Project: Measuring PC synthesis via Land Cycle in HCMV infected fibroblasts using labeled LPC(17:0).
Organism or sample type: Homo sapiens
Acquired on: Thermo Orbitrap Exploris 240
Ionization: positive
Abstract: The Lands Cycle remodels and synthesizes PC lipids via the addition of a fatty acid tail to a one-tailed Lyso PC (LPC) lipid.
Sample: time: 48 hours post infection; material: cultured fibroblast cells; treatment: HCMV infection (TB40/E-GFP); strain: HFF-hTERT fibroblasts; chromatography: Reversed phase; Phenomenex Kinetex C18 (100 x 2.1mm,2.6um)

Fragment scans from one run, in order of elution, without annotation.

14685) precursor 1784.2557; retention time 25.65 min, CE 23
Mass;relative abundance
152.452;0.881
163.916;0.910
180.129;0.830
182.557;0.896
193.440;0.823
200.438;0.771
213.076;0.801
230.517;0.949
240.366;0.863
934.314;1.000

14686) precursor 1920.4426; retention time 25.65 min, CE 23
Mass;relative abundance
169.315;0.849
195.727;0.926
353.767;0.836
481.193;0.943
1280.442;0.892
1862.205;1.000

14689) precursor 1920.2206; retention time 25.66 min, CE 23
Mass;relative abundance
1123.230;0.825
1630.234;0.908
1717.854;1.000

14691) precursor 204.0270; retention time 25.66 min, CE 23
Mass;relative abundance
170.986;0.127
175.103;0.120
204.027;1.000

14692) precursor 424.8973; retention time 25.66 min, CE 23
Mass;relative abundance
58.949;0.925
137.095;0.839
199.224;1.000
222.243;0.864

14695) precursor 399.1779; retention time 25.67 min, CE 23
Mass;relative abundance
107.139;0.030
111.983;0.032
319.295;0.028
321.988;0.032
399.177;1.000

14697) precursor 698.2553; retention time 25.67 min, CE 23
Mass;relative abundance
166.889;0.856
210.922;0.859
217.043;0.887
236.229;0.841
324.092;0.860
329.407;0.862
369.321;0.932
463.748;1.000
501.120;0.934
531.496;0.867

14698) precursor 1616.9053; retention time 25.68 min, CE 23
Mass;relative abundance
169.175;0.825
173.982;0.812
246.102;0.963
263.152;0.995
358.238;0.892
724.942;1.000

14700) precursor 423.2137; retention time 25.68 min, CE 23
Mass;relative abundance
89.962;0.082
124.082;0.085
142.174;0.081
242.217;0.076
296.813;0.081
299.051;0.074
317.069;0.075
341.769;0.077
400.009;0.085
423.214;1.000

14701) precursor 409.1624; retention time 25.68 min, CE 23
Mass;relative abundance
88.978;0.391
116.975;0.345
328.076;0.296
335.298;0.328
338.844;0.266
344.027;0.322
358.329;0.276
386.833;0.273
409.163;1.000

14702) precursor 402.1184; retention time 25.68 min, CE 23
Mass;relative abundance
81.924;0.934
129.850;1.000
151.996;0.858
196.812;0.981

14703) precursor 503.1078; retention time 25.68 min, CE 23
Mass;relative abundance
164.902;0.272
167.056;0.409
193.998;0.285
202.066;0.489
281.051;0.325
299.061;1.000
359.027;0.528
404.167;0.282
415.038;0.726
